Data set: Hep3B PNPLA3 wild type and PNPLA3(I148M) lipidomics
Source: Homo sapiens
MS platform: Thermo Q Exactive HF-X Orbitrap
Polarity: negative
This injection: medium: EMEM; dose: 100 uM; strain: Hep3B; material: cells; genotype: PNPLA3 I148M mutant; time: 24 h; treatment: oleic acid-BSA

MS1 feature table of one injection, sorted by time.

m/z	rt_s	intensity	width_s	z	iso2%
249.963	537	2.3e5	78	-	-
222.878	537	1.4e5	182	-	-
1257.730	537	6.2e4	8	-	-
227.981	537	5.8e4	12	-	-
326.187	537	5.6e4	15	-	-
215.092	537	4.4e4	17	-	-
800.538	537	4.3e4	12	-	-
620.450	538	2.7e5	8	1	-
660.515	538	1.8e5	11	1	-
780.482	538	1.2e5	7	1	-
219.878	538	1.0e5	80	-	-
204.940	538	4.7e4	10	-	-
758.476	539	6.4e4	15	1	-
923.497	539	5.8e4	14	-	-
849.492	539	4.2e4	10	-	-
892.570	539	3.9e4	6	-	-
956.562	540	6.4e4	6	1	-
359.071	540	6.0e4	40	-	-
1067.656	540	6.0e4	6	-	-
1354.783	541	2.7e5	6	1	30
719.477	541	5.0e4	6	-	-
452.923	541	4.6e4	24	-	-
265.148	542	3.9e4	8	-	-
769.503	543	5.7e4	7	1	-
718.574	544	1.2e5	13	-	-
815.561	544	5.2e4	10	1	-
329.032	545	1.8e5	152	-	-
857.519	545	8.9e4	6	1	-
216.879	545	8.2e4	92	-	-
804.519	546	8.0e4	6	1	-
248.973	547	2.3e5	291	-	-
869.519	547	1.9e5	6	1	-
806.497	547	1.7e5	9	1	-
760.490	548	5.5e4	6	-	-
498.153	548	3.5e4	12	-	-
1143.646	549	8.5e4	7	-	-
681.615	549	5.5e4	24	-	-
728.602	549	4.2e4	25	-	-
845.534	550	1.1e5	9	-	-
239.092	550	5.6e4	12	-	-
820.569	550	5.3e4	9	1	-
691.555	550	5.3e4	27	-	-
295.227	550	4.3e4	30	-	-
790.485	551	8.7e4	13	1	-
732.518	551	6.3e4	7	-	-
793.543	551	4.0e4	6	-	-
285.207	551	3.5e4	25	-	-
796.589	552	1.3e5	15	-	-
875.507	552	9.7e4	10	1	-
1017.500	552	8.2e4	12	-	-
943.495	552	7.1e4	8	-	-
1079.470	552	4.6e4	9	-	-
297.059	552	4.5e4	57	-	-
682.619	552	4.5e4	8	-	-
792.540	552	4.5e4	19	-	-
1147.457	552	4.1e4	12	-	-
830.593	552	4.0e4	19	-	-
495.478	552	3.9e4	8	-	-
530.309	552	3.6e4	13	-	-
662.476	553	9.2e4	13	-	-
716.532	553	6.6e4	9	1	-
1446.104	553	6.3e4	5	1	-
769.506	553	5.9e4	6	-	-
745.926	553	5.2e4	6	-	-
373.050	553	5.1e4	22	-	-
739.653	553	4.9e4	7	-	-
735.518	553	3.7e4	12	-	-
749.601	554	1.9e5	13	1	-
949.511	554	1.4e5	11	1	-
842.555	554	8.5e4	8	-	-
473.282	554	6.3e4	7	-	-
802.465	554	4.9e4	5	-	-
762.540	554	4.1e4	6	-	-
406.184	554	3.8e4	42	-	-
795.587	555	2.2e5	17	-	-
1085.487	555	6.4e4	9	-	-
1011.482	555	4.9e4	16	1	-
236.105	555	4.3e4	16	-	-
791.613	555	4.3e4	12	-	-
657.498	556	9.7e4	9	1	-
687.535	556	7.8e4	15	-	-
685.560	556	3.7e4	11	-	-
868.570	557	6.0e4	18	-	-
559.400	558	9.7e4	6	-	-
520.910	558	4.0e4	25	-	-
629.442	558	3.9e4	32	-	-
678.471	558	3.6e4	7	-	-
810.531	559	9.3e4	13	-	-
898.560	559	9.1e4	14	1	-
634.445	559	5.3e4	9	-	-
1054.652	560	2.6e5	7	1	-
764.607	560	3.8e4	5	-	-
831.502	561	4.4e4	7	-	-
315.254	561	3.6e4	5	-	-
811.537	562	5.1e4	16	-	-
788.524	562	4.7e4	16	-	-
401.082	562	4.3e4	42	-	-
368.961	562	3.5e4	11	-	-
226.966	563	4.4e4	5	-	-
1287.742	564	5.3e4	7	1	-
804.519	565	3.1e5	8	1	17
836.544	565	9.1e4	15	-	-
916.532	565	8.5e4	11	1	-
1086.678	565	7.7e4	6	1	-
839.506	565	7.3e4	6	1	-
446.905	566	6.7e4	21	-	-
918.545	566	6.2e4	10	-	-
230.931	566	4.6e4	11	-	-
227.092	566	3.9e4	8	-	-
742.548	567	1.5e5	11	1	-
1177.720	567	4.1e4	6	-	-
786.529	567	3.6e4	16	-	-
816.501	568	2.4e5	15	1	-
797.533	568	2.4e5	9	-	-
771.567	568	2.0e5	13	1	-
754.503	568	7.4e4	7	1	-
885.492	568	4.6e4	17	-	-
204.970	568	4.0e4	36	-	-
326.187	568	3.9e4	16	-	-
946.459	569	4.2e4	11	-	-
1014.446	569	3.6e4	7	-	-
952.475	570	5.8e4	17	-	-
369.337	570	4.4e4	9	-	-
837.547	570	4.3e4	13	-	-
792.539	570	3.8e4	16	-	-
688.492	570	2.0e5	15	1	-
878.470	570	5.0e4	16	-	-
304.914	570	4.9e4	42	-	-
1020.464	570	4.2e4	10	-	-
762.499	571	3.2e5	15	1	-
884.488	571	9.5e4	15	-	-
975.521	571	9.2e4	6	1	-
210.969	571	5.6e4	22	-	-
387.102	571	4.3e4	40	-	-
657.449	571	3.6e4	9	-	-
896.467	572	7.2e4	15	-	-
908.487	572	4.4e4	8	-	-
1043.509	572	3.9e4	4	-	-
540.463	572	3.7e4	6	-	-
828.479	573	1.6e5	7	1	-
608.451	573	1.0e5	6	-	-
666.492	573	5.9e4	12	-	-
964.453	573	4.3e4	9	-	-
248.888	573	3.5e4	17	-	-
706.466	574	1.5e5	9	1	-
271.228	574	3.7e4	25	-	-
958.436	574	3.5e4	5	-	-
564.403	575	2.9e5	7	1	-
721.550	576	2.9e5	12	1	13
227.981	576	4.7e4	10	-	-
818.555	576	4.6e4	15	-	-
660.461	577	1.7e5	17	1	-
652.456	577	5.3e4	16	-	-
514.893	577	4.6e4	6	-	-
935.586	578	7.0e4	5	-	-
326.187	578	4.5e4	5	-	-
844.522	579	4.0e4	4	-	-
452.922	579	3.6e4	8	-	-
874.560	580	1.8e5	10	1	-
311.223	580	4.2e4	6	-	-
951.235	580	8.1e4	6	1	80
978.492	580	7.5e4	13	-	-
922.482	581	7.8e4	7	-	-
250.964	581	4.9e4	28	-	-
1019.222	581	4.8e4	7	1	-
297.243	581	3.7e4	21	-	-
901.504	582	5.1e4	5	-	-
595.325	582	4.6e4	6	-	-
854.495	583	1.8e5	8	1	-
573.416	583	1.7e5	8	1	-
245.983	583	3.8e4	11	-	-
780.518	584	1.5e5	6	1	-
993.492	584	1.3e5	6	-	-
203.060	584	5.3e4	19	-	-
540.388	584	4.4e4	6	-	-
243.160	584	3.8e4	21	-	-
236.930	585	7.6e4	6	-	-
765.575	585	7.4e4	8	-	-
1084.663	586	3.0e5	6	1	-
842.516	586	2.6e5	25	1	-
1339.734	586	1.8e5	7	1	-
1225.742	586	1.2e5	5	1	-
693.471	586	1.2e5	8	1	-
211.097	586	5.0e4	13	-	-
892.532	587	8.7e4	8	-	-
829.591	587	8.6e4	7	-	-
226.965	587	4.9e4	10	-	-
409.311	587	4.4e4	4	-	-
714.508	588	2.0e5	24	1	-
481.462	588	5.9e4	11	-	-
759.518	589	2.6e5	10	1	-
764.523	589	1.8e5	10	-	-
910.504	589	1.3e5	13	1	-
827.553	589	9.1e4	9	-	-
816.606	589	8.6e4	12	-	-
236.105	590	8.8e4	19	-	-
1087.494	590	2.2e5	9	1	-
473.282	590	1.9e5	11	-	-
884.024	590	1.9e5	8	-	-
1572.082	591	2.0e5	7	1	-
1081.478	591	1.8e5	9	1	-
819.518	591	1.2e5	4	1	-
901.505	591	1.1e5	8	-	-
743.634	591	8.4e4	10	-	-
302.832	591	8.2e4	15	-	-
728.604	591	7.2e4	9	-	-
773.641	591	6.2e4	10	-	-
1013.491	592	3.3e5	8	1	29
891.238	592	3.0e5	4	-	-
875.930	592	2.8e5	4	-	-
1790.056	592	2.7e5	4	1	43
701.583	592	2.6e5	10	1	-
876.918	592	1.5e5	4	-	-
220.883	592	1.5e5	7	-	-
743.595	592	1.3e5	8	-	-
967.495	592	1.2e5	5	-	-
744.596	592	1.2e5	7	-	-
1155.482	592	1.2e5	8	-	-
220.889	592	1.0e5	7	-	-
681.614	592	1.0e5	8	-	-
935.549	592	1.0e5	4	-	-
1149.466	592	8.6e4	9	-	-
313.238	592	8.5e4	10	-	-
297.162	592	7.2e4	12	-	-
269.212	592	6.4e4	6	-	-
1613.062	593	2.1e5	7	1	44
481.332	593	1.7e5	9	1	-
729.614	593	1.6e5	8	-	-
885.028	593	1.2e5	6	-	-
221.134	593	1.0e5	4	-	-
997.515	593	1.0e5	6	-	-
833.472	593	9.7e4	8	-	-
839.617	593	9.4e4	17	1	-
859.587	594	3.3e5	8	1	28
214.399	594	2.5e5	13	-	-
883.067	594	2.0e5	6	-	-
742.631	594	1.5e5	13	-	-
727.600	594	1.2e5	10	-	-
219.878	594	1.0e5	19	-	-
210.884	594	1.0e5	13	-	-
474.285	594	9.3e4	12	-	-
294.179	594	7.7e4	18	-	-
922.611	595	1.1e5	11	1	-
664.477	596	1.1e5	8	-	-
271.228	596	6.1e4	4	-	-
719.533	597	5.0e4	9	-	-
804.478	598	8.7e4	5	-	-
754.463	598	5.1e4	8	-	-
304.914	598	5.0e4	8	-	-
1297.763	598	1.3e5	11	-	-
910.505	598	7.9e4	8	1	-
977.536	598	6.0e4	5	-	-
763.561	599	2.4e5	7	1	-
786.506	599	2.3e5	15	1	-
836.541	599	1.5e5	23	-	-
329.032	599	1.0e5	36	-	-
232.986	599	8.5e4	36	-	-
314.112	599	4.7e4	15	-	-
904.486	599	3.8e4	6	-	-
384.935	600	9.6e4	13	-	-
761.504	600	7.6e4	13	-	-
264.934	600	6.5e4	14	-	-
1298.765	601	9.9e4	8	1	-
780.480	601	8.7e4	12	-	-
820.570	601	4.3e4	9	-	-
1109.695	602	9.5e4	12	-	-
869.533	602	7.6e4	14	-	-
529.389	602	6.2e4	8	-	-
280.983	602	5.8e4	27	-	-
218.877	602	4.3e4	15	-	-
876.499	603	7.1e4	11	1	-
275.076	603	6.0e4	11	-	-
892.466	603	5.2e4	7	-	-
936.518	603	4.1e4	13	-	-
830.495	604	2.7e5	8	1	-
749.492	604	1.2e5	5	-	-
730.547	604	9.8e4	10	1	-
927.522	604	9.4e4	8	-	-
898.483	604	8.3e4	10	1	-
344.979	604	6.7e4	40	-	-
848.467	604	4.5e4	9	-	-
781.483	604	4.2e4	12	-	-
966.470	604	3.8e4	6	-	-
868.532	605	1.3e5	21	-	-
785.535	605	5.9e4	8	-	-
740.524	605	5.7e4	19	-	-
820.514	606	1.1e5	13	-	-
769.503	606	8.3e4	9	1	-
749.604	606	7.4e4	36	-	-
221.878	606	5.0e4	15	-	-
409.311	606	4.9e4	8	-	-
277.144	606	3.5e4	14	-	-
759.562	607	2.8e5	14	-	-
359.070	607	4.4e4	16	-	-
952.526	607	4.2e4	5	-	-
807.503	608	1.5e5	6	-	-
1058.639	608	1.0e5	9	-	-
878.576	608	7.4e4	12	-	-
236.930	608	6.1e4	15	-	-
812.523	608	5.6e4	5	-	-
1110.694	608	5.4e4	13	-	-
892.532	608	2.5e5	13	1	-
1204.641	608	1.0e5	7	1	-
960.520	608	8.5e4	11	1	-
1063.689	608	5.9e4	9	1	-
744.497	608	5.5e4	9	-	-
1272.626	608	4.3e4	5	-	-
842.630	608	4.2e4	8	-	-
407.168	609	1.1e5	56	-	-
1060.639	609	5.0e4	6	-	-
204.940	609	3.9e4	15	-	-
1198.624	609	3.8e4	4	-	-
1028.506	610	6.0e4	9	1	-
304.914	610	4.3e4	10	-	-
721.502	611	1.2e5	5	-	-
894.540	611	5.6e4	9	-	-
527.466	611	4.0e4	16	-	-
795.519	612	3.2e5	12	1	-
300.096	612	1.1e5	30	-	-
214.401	612	1.0e5	5	-	-
895.535	613	1.1e5	5	-	-
813.490	613	5.8e4	7	-	-
250.964	613	5.6e4	24	-	-
1022.489	613	4.0e4	7	-	-
871.534	614	2.6e5	5	1	-
918.548	614	2.5e5	14	1	24
822.531	615	1.5e5	14	-	-
244.985	615	1.3e5	131	-	-
986.534	615	9.6e4	10	1	-
866.449	615	7.8e4	8	-	-
838.539	615	7.8e4	5	-	-
872.467	616	1.3e5	10	1	-
896.545	616	8.9e4	6	-	-
940.454	616	5.5e4	8	-	-
737.577	616	8.2e4	23	-	-
551.479	616	5.5e4	16	-	-
409.311	616	5.4e4	8	-	-
312.172	616	4.8e4	7	-	-
821.533	617	1.7e5	7	-	-
708.518	617	1.3e5	14	-	-
934.439	617	5.4e4	6	-	-
674.476	618	9.5e4	17	-	-
644.465	618	7.5e4	7	-	-
316.947	618	5.6e4	12	-	-
214.398	619	1.4e5	12	-	-
702.508	619	7.0e4	18	-	-
619.466	619	6.3e4	23	-	-
729.646	619	6.3e4	5	-	-
684.502	619	4.9e4	6	-	-
736.584	620	8.7e4	17	-	-
960.453	621	9.3e4	10	-	-
685.505	621	6.4e4	6	-	-
966.469	622	1.5e5	8	1	-
694.481	622	1.0e5	9	-	-
1096.690	622	7.9e4	9	-	-
1526.020	622	6.9e4	5	1	-
762.904	622	6.9e4	5	-	-
302.832	622	6.5e4	23	-	-
1094.684	623	3.4e5	10	-	-
898.482	623	2.4e5	7	1	-
892.465	623	1.3e5	9	-	-
815.507	623	7.5e4	11	-	-
877.578	623	7.0e4	14	-	-
762.125	623	6.4e4	4	-	-
720.486	623	5.9e4	12	-	-
571.469	624	1.2e5	7	-	-
829.594	624	8.9e4	12	-	-
730.657	624	7.3e4	14	-	-
683.610	624	6.6e4	12	-	-
1034.456	624	6.3e4	9	-	-
499.435	624	5.6e4	14	-	-
735.581	625	1.9e5	21	-	-
951.522	625	1.8e5	6	1	-
508.473	625	1.5e5	9	-	-
1028.439	625	6.8e4	7	-	-
894.546	625	5.5e4	5	-	-
721.585	625	1.6e5	15	1	-
544.450	625	1.0e5	7	-	-
724.493	626	2.9e5	6	1	-
760.559	626	1.8e5	10	-	-
1095.687	626	1.8e5	12	-	-
815.650	626	1.3e5	14	1	-
509.476	626	8.6e4	5	-	-
527.466	626	7.5e4	14	-	-
203.060	626	5.9e4	30	-	-
440.419	626	5.2e4	7	-	-
844.595	627	3.4e5	14	1	-
700.492	627	1.5e5	18	-	-
241.996	627	1.3e5	24	-	-
752.539	627	6.6e4	7	-	-
796.514	627	6.1e4	7	-	-
224.880	627	5.5e4	7	-	-
823.624	628	1.6e5	12	-	-
699.617	628	1.3e5	9	-	-
228.905	628	1.0e5	9	-	-
795.588	629	1.9e5	14	1	-
977.494	629	1.1e5	9	-	-
971.478	629	7.3e4	7	-	-
712.656	629	4.9e4	11	-	-
746.499	630	2.6e5	15	-	-
